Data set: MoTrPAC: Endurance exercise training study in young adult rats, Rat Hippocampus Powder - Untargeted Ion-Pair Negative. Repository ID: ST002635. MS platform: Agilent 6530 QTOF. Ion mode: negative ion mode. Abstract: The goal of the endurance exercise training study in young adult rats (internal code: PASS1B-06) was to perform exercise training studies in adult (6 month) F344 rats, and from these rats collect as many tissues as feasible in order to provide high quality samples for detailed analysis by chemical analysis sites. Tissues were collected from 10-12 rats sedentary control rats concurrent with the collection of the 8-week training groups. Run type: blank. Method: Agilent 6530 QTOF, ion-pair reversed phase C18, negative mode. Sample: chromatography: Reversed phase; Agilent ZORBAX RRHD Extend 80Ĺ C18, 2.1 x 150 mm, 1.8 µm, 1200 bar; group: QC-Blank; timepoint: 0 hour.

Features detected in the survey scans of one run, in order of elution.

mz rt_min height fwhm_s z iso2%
862.826 4.88 8.1e2 9 - -
625.872 4.90 1.1e3 6 - -
658.940 4.90 1.1e3 5 - -
742.860 4.90 1.0e3 10 - -
476.967 4.90 9.7e2 9 - -
527.920 4.90 8.9e2 5 - -
772.902 4.90 7.5e2 9 - -
413.984 4.91 1.2e3 93 - -
568.923 4.91 1.1e3 13 - -
504.997 4.91 1.0e3 14 - -
734.925 4.91 1.0e3 8 - -
786.885 4.91 1.0e3 8 - -
863.855 4.91 8.4e2 10 - -
714.960 4.93 1.2e3 18 - -
750.926 4.93 1.1e3 23 - -
762.893 4.93 9.4e2 7 - -
509.924 4.93 8.4e2 9 - -
702.850 4.95 9.8e2 17 - -
983.802 4.95 9.1e2 8 - -
658.840 4.95 7.5e2 14 - -
673.941 4.96 9.7e2 7 - -
610.912 4.98 1.1e3 15 - -
368.925 4.98 9.9e2 6 - -
769.912 4.98 9.7e2 5 - -
415.979 4.98 9.1e2 9 - -
585.851 4.98 9.0e2 11 - -
745.863 4.98 8.1e2 20 - -
492.945 4.99 1.7e3 68 - -
134.895 4.99 9.1e2 17 - -
771.894 4.99 8.7e2 5 - -
744.924 5.01 1.3e3 30 - -
565.894 5.01 1.2e3 14 - -
747.871 5.01 1.0e3 7 - -
505.938 5.01 9.3e2 8 - -
720.886 5.01 8.5e2 11 - -
591.941 5.01 8.2e2 21 - -
785.821 5.01 8.2e2 12 - -
813.822 5.01 8.1e2 8 - -
704.908 5.03 1.4e3 76 - -
283.265 5.03 1.3e3 24 - -
625.879 5.03 1.1e3 8 - -
660.861 5.03 9.8e2 9 - -
160.940 5.03 8.4e2 22 - -
632.952 5.03 8.3e2 7 - -
822.872 5.03 7.4e2 7 - -
628.923 5.04 1.5e3 24 - -
765.818 5.04 1.1e3 9 - -
510.935 5.04 9.4e2 33 - -
628.875 5.04 8.8e2 11 - -
729.894 5.06 1.2e3 24 - -
117.929 5.06 1.2e3 5 - -
690.912 5.06 1.0e3 27 - -
683.818 5.06 8.5e2 5 - -
783.757 5.06 7.8e2 8 - -
525.900 5.08 1.4e3 23 - -
694.903 5.08 1.1e3 9 - -
748.877 5.08 1.0e3 11 - -
742.868 5.08 9.8e2 7 - -
672.872 5.08 8.0e2 10 - -
982.019 5.08 7.5e2 11 - -
409.962 5.08 7.5e2 6 - -
590.863 5.09 1.3e3 29 - -
656.951 5.09 1.3e3 18 - -
656.844 5.09 1.1e3 10 - -
449.974 5.09 9.1e2 20 - -
762.823 5.09 8.6e2 4 - -
714.791 5.09 7.4e2 9 - -
593.950 5.11 1.5e3 9 - -
720.801 5.11 1.2e3 10 - -
527.923 5.11 1.1e3 15 - -
769.909 5.11 1.0e3 8 - -
605.797 5.11 9.6e2 23 - -
786.911 5.11 9.1e2 9 - -
613.913 5.11 8.7e2 22 - -
648.910 5.11 8.7e2 8 - -
494.936 5.13 1.5e3 93 - -
368.919 5.13 1.2e3 8 - -
629.928 5.13 1.2e3 10 - -
549.953 5.13 1.0e3 9 - -
762.901 5.13 9.5e2 12 - -
538.917 5.13 8.5e2 10 - -
831.872 5.13 7.5e2 12 - -
367.914 5.14 1.8e3 49 - -
673.942 5.14 1.1e3 14 - -
784.841 5.14 1.1e3 8 - -
706.880 5.14 1.1e3 28 - -
583.850 5.14 1.0e3 21 - -
758.795 5.14 7.4e2 10 - -
668.935 5.16 1.3e3 14 - -
449.921 5.16 1.2e3 11 - -
432.951 5.16 9.0e2 6 - -
732.926 5.16 8.2e2 14 - -
667.927 5.18 1.1e3 29 - -
431.939 5.18 8.6e2 10 - -
455.994 5.19 1.8e3 100 - -
316.978 5.19 1.4e3 44 - -
571.911 5.19 1.1e3 26 - -
760.822 5.19 7.4e2 6 - -
476.958 5.21 1.2e3 4 - -
400.977 5.21 1.2e3 9 - -
572.939 5.21 1.0e3 7 - -
624.883 5.21 9.4e2 13 - -
588.903 5.21 9.3e2 4 - -
531.916 5.23 1.4e3 34 - -
394.959 5.23 1.4e3 19 - -
710.919 5.23 9.4e2 8 - -
440.970 5.23 9.0e2 22 - -
769.903 5.23 8.8e2 14 - -
255.233 5.24 1.3e3 24 - -
505.934 5.24 1.1e3 16 - -
471.937 5.24 9.1e2 13 - -
734.917 5.24 8.2e2 6 - -
586.935 5.26 1.6e3 85 - -
746.896 5.26 9.4e2 7 - -
724.858 5.26 8.9e2 14 - -
685.911 5.26 7.8e2 9 - -
823.842 5.26 7.7e2 6 - -
591.936 5.28 1.2e3 13 - -
608.910 5.28 1.2e3 16 - -
334.978 5.28 8.0e2 6 - -
668.939 5.29 1.1e3 12 - -
629.917 5.29 1.0e3 6 - -
767.822 5.29 1.0e3 11 - -
749.928 5.29 9.9e2 25 - -
656.842 5.29 9.2e2 21 - -
743.860 5.29 7.5e2 11 - -
692.919 5.31 9.7e2 17 - -
522.972 5.31 9.1e2 8 - -
415.982 5.31 8.8e2 4 - -
680.888 5.31 8.2e2 13 - -
583.856 5.33 1.1e3 12 - -
751.904 5.33 9.0e2 17 - -
671.901 5.33 8.6e2 7 - -
663.862 5.33 8.0e2 8 - -
575.942 5.34 1.3e3 27 - -
489.907 5.34 1.1e3 30 - -
144.923 5.34 9.3e2 13 - -
660.861 5.34 9.0e2 7 - -
407.906 5.34 8.7e2 22 - -
689.897 5.34 8.2e2 13 - -
471.936 5.36 1.0e3 22 - -
670.910 5.36 9.9e2 7 - -
517.963 5.36 9.7e2 11 - -
680.816 5.36 8.8e2 8 - -
716.930 5.36 8.0e2 12 - -
574.941 5.38 1.2e3 9 - -
412.932 5.38 1.2e3 10 - -
480.880 5.38 1.0e3 31 - -
687.818 5.38 9.4e2 8 - -
824.853 5.38 9.3e2 16 - -
807.855 5.38 9.2e2 6 - -
373.991 5.38 8.8e2 14 - -
840.838 5.38 8.6e2 9 - -
787.867 5.38 7.9e2 7 - -
410.940 5.39 1.5e3 8 - -
449.914 5.39 1.5e3 10 - -
531.921 5.39 1.3e3 8 - -
765.837 5.39 9.7e2 9 - -
756.786 5.41 1.2e3 9 - -
678.823 5.41 1.1e3 11 - -
657.946 5.41 1.0e3 9 - -
565.886 5.41 8.9e2 6 - -
449.971 5.41 8.2e2 8 - -
416.980 5.43 1.1e3 30 - -
255.231 5.43 1.0e3 8 - -
653.910 5.43 9.9e2 37 - -
835.791 5.43 9.0e2 7 - -
727.905 5.43 7.5e2 17 - -
504.934 5.44 1.9e3 104 - -
232.975 5.44 1.6e3 49 - -
629.921 5.44 1.1e3 6 - -
432.954 5.44 8.5e2 7 - -
804.788 5.44 8.0e2 11 - -
504.999 5.46 1.5e3 26 - -
100.932 5.46 1.1e3 14 - -
728.884 5.46 1.0e3 8 - -
582.898 5.46 7.8e2 7 - -
491.964 5.48 2.0e3 33 - -
586.930 5.48 1.3e3 9 - -
615.955 5.48 1.1e3 33 - -
340.994 5.48 1.0e3 19 - -
638.877 5.48 9.8e2 5 - -
635.935 5.48 9.2e2 13 - -
189.956 5.48 8.3e2 13 - -
530.927 5.48 8.2e2 5 - -
630.893 5.48 7.6e2 10 - -
720.885 5.48 7.5e2 18 - -
368.925 5.49 1.2e3 7 - -
483.891 5.49 1.1e3 8 - -
664.897 5.49 9.8e2 14 - -
622.907 5.49 9.5e2 8 - -
267.938 5.49 8.7e2 6 - -
801.847 5.49 8.5e2 8 - -
627.906 5.51 1.2e3 15 - -
571.907 5.51 1.2e3 31 - -
525.891 5.51 9.0e2 11 - -
722.877 5.51 8.9e2 11 - -
706.886 5.51 8.7e2 27 - -
588.906 5.53 1.1e3 27 - -
532.924 5.53 1.0e3 18 - -
844.878 5.53 7.9e2 7 - -
667.929 5.54 9.5e2 17 - -
425.924 5.54 9.3e2 7 - -
669.868 5.54 9.3e2 8 - -
449.918 5.54 9.0e2 8 - -
729.893 5.54 8.6e2 4 - -
580.987 5.54 8.2e2 14 - -
651.934 5.54 7.4e2 6 - -
497.981 5.56 1.7e3 44 - -
410.937 5.56 1.5e3 26 - -
412.933 5.56 1.2e3 6 - -
627.878 5.56 1.2e3 10 - -
546.921 5.56 9.8e2 29 - -
698.801 5.56 9.2e2 10 - -
638.798 5.56 9.1e2 8 - -
578.865 5.56 8.6e2 8 - -
415.980 5.58 1.5e3 34 - -
587.933 5.58 1.1e3 9 - -
616.937 5.58 9.6e2 6 - -
762.803 5.58 7.8e2 8 - -
702.847 5.58 7.7e2 5 - -
334.979 5.59 9.1e2 12 - -
627.835 5.59 7.7e2 13 - -
756.869 5.59 7.6e2 8 - -
533.954 5.61 1.5e3 22 - -
575.945 5.61 1.0e3 13 - -
493.942 5.61 1.0e3 17 - -
540.973 5.61 8.9e2 9 - -
791.844 5.61 8.2e2 10 - -
433.178 5.63 1.8e3 5 - -
824.837 5.63 1.0e3 10 - -
804.877 5.63 9.5e2 13 - -
748.884 5.63 8.8e2 5 - -
582.890 5.63 8.3e2 11 - -
440.970 5.63 7.9e2 14 - -
258.864 5.64 1.2e3 10 - -
622.903 5.64 1.0e3 18 - -
591.933 5.64 9.4e2 12 - -
432.952 5.64 9.0e2 11 - -
1038.930 5.64 8.7e2 10 - -
457.967 5.64 8.0e2 25 - -
633.922 5.64 7.6e2 13 - -
485.032 5.66 1.3e3 6 - -
409.961 5.66 9.8e2 30 - -
1052.949 5.66 9.7e2 25 - -
664.894 5.68 1.2e3 5 - -
506.906 5.68 7.8e2 12 - -
565.891 5.69 8.6e2 13 - -
747.863 5.69 8.6e2 7 - -
511.944 5.69 8.5e2 12 - -
451.950 5.71 1.2e3 31 - -
628.924 5.74 1.1e3 19 - -
622.908 5.74 7.9e2 8 - -
423.933 5.74 7.5e2 8 - -
420.937 5.76 9.3e2 9 - -
429.950 5.83 1.0e3 7 - -
1079.941 5.83 7.4e2 10 - -
249.979 5.84 1.4e3 9 - -
569.918 5.84 9.2e2 4 - -
664.895 5.84 9.1e2 6 - -
640.880 5.84 8.0e2 15 - -
464.919 5.86 1.1e3 35 - -
553.882 5.86 8.1e2 14 - -
382.917 5.88 1.2e3 12 - -
289.883 5.88 1.1e3 6 - -
451.845 5.89 1.9e3 14 - -
440.049 5.89 1.5e3 5 - -
541.073 5.89 1.5e3 5 - -
426.034 5.89 1.3e3 3 - -
156.945 5.89 9.1e2 17 - -
160.940 5.89 8.9e2 7 - -
210.932 5.89 8.7e2 10 - -
211.959 5.91 1.8e3 10 - -
362.292 5.94 2.1e3 8 - -
171.944 5.94 1.1e3 28 - -
511.866 5.96 8.0e2 8 - -
955.970 5.98 2.0e3 5 1 56
318.265 5.98 1.8e3 5 - -
345.277 5.98 1.7e3 6 - -
147.900 5.98 1.0e3 6 - -
137.898 5.98 8.6e2 4 - -
121.928 5.99 1.9e3 6 - -
161.943 5.99 1.8e3 15 - -
474.146 5.99 1.4e3 4 - -
594.186 5.99 1.2e3 4 - -
515.125 5.99 8.7e2 6 - -
61.989 5.99 8.0e2 7 - -
580.173 6.01 1.9e3 5 - -
501.107 6.01 1.9e3 4 - -
134.895 6.01 1.8e3 7 - -
128.950 6.01 1.7e3 6 - -
133.924 6.01 1.1e3 13 - -
217.853 6.01 1.0e3 21 - -
120.931 6.01 9.9e2 6 - -
162.889 6.03 1.4e3 11 - -
161.890 6.03 1.4e3 6 - -
230.869 6.03 1.1e3 13 - -
358.964 6.03 9.7e2 5 - -
438.965 6.03 9.4e2 14 - -
460.130 6.03 8.1e2 6 - -
577.912 6.03 7.9e2 7 - -
408.983 6.04 1.4e3 6 - -
500.957 6.04 1.3e3 5 - -
163.889 6.04 1.2e3 10 - -
158.891 6.04 1.1e3 19 - -
417.981 6.04 1.0e3 8 - -
166.891 6.04 9.0e2 15 - -
659.916 6.04 7.9e2 10 - -
536.919 6.06 1.8e3 18 - -
558.944 6.06 1.6e3 9 - -
492.943 6.06 1.4e3 5 - -
160.888 6.06 1.4e3 8 - -
620.914 6.06 1.2e3 16 - -
660.916 6.06 1.1e3 6 - -
378.906 6.06 9.2e2 4 - -
542.943 6.06 9.2e2 7 - -
362.290 6.06 9.1e2 6 - -
502.936 6.06 8.1e2 10 - -
283.267 6.08 1.6e3 9 - -
682.949 6.08 1.2e3 6 - -
556.885 6.08 1.0e3 15 - -
578.904 6.08 1.0e3 8 - -
435.955 6.08 9.8e2 5 - -
724.932 6.08 9.1e2 4 - -
616.936 6.09 1.7e3 10 1 -
698.934 6.09 1.5e3 6 - -
562.986 6.09 1.3e3 6 - -
588.979 6.09 1.3e3 7 - -
748.940 6.09 7.8e2 6 - -
611.144 6.11 1.5e3 20 - -
626.926 6.11 1.1e3 10 - -
554.889 6.11 1.0e3 7 - -
450.912 6.11 8.4e2 8 - -
441.974 6.11 8.3e2 14 - -
828.967 6.11 7.6e2 8 - -
574.951 6.13 1.3e3 10 - -
702.902 6.13 1.2e3 7 - -
512.926 6.13 8.7e2 20 - -
552.886 6.14 1.2e3 12 - -
635.891 6.14 8.1e2 12 - -
458.967 6.16 2.0e3 27 - -
576.923 6.16 1.9e3 15 - -
134.894 6.16 1.5e3 22 - -
542.928 6.16 1.1e3 9 - -
592.864 6.16 1.0e3 10 - -
476.958 6.18 1.5e3 18 - -
718.899 6.18 1.5e3 10 - -
676.921 6.18 1.2e3 5 - -
541.975 6.18 9.2e2 9 - -
696.879 6.18 7.7e2 6 - -
606.965 6.19 1.9e3 14 - -
682.937 6.19 1.5e3 7 - -
716.880 6.19 1.2e3 7 - -
523.973 6.19 1.2e3 33 - -
456.939 6.19 1.1e3 5 - -
754.868 6.19 1.0e3 8 - -
218.007 6.19 8.6e2 12 - -
410.936 6.19 7.6e2 19 - -
742.914 6.21 1.4e3 15 - -
716.931 6.21 1.4e3 13 - -
636.884 6.21 1.4e3 8 - -
684.924 6.21 1.2e3 12 - -
500.951 6.21 1.1e3 7 - -
318.975 6.21 1.0e3 26 - -
798.929 6.21 8.6e2 12 - -
632.886 6.21 8.3e2 15 - -
596.951 6.21 8.2e2 9 - -
706.948 6.23 1.3e3 16 - -
570.909 6.23 1.2e3 11 - -
564.961 6.23 1.2e3 11 - -
358.960 6.23 1.1e3 13 - -
460.917 6.23 1.1e3 12 - -
619.914 6.23 8.5e2 14 - -
642.932 6.24 1.5e3 16 - -
812.851 6.24 8.9e2 12 - -
376.922 6.24 8.7e2 16 - -
840.920 6.24 8.2e2 9 - -
198.931 6.24 7.6e2 15 - -
860.894 6.24 7.4e2 8 - -
648.960 6.26 9.3e2 17 - -
394.960 6.26 8.9e2 38 - -
466.971 6.26 8.5e2 6 - -
608.961 6.28 1.2e3 13 - -
374.927 6.28 1.1e3 33 - -
764.939 6.28 1.1e3 14 - -
654.886 6.28 1.0e3 15 - -
458.929 6.29 1.5e3 26 - -
456.934 6.29 1.1e3 9 - -
650.944 6.29 1.0e3 12 - -
724.934 6.31 1.5e3 8 - -
506.977 6.31 1.1e3 9 - -
560.880 6.31 1.0e3 8 - -
762.959 6.31 1.0e3 22 - -
605.979 6.31 8.3e2 16 - -
392.965 6.33 2.0e3 38 - -
542.927 6.33 1.6e3 12 - -
564.966 6.33 1.4e3 6 - -
742.903 6.33 1.2e3 13 - -
776.909 6.33 9.3e2 7 - -
644.985 6.33 7.7e2 6 - -
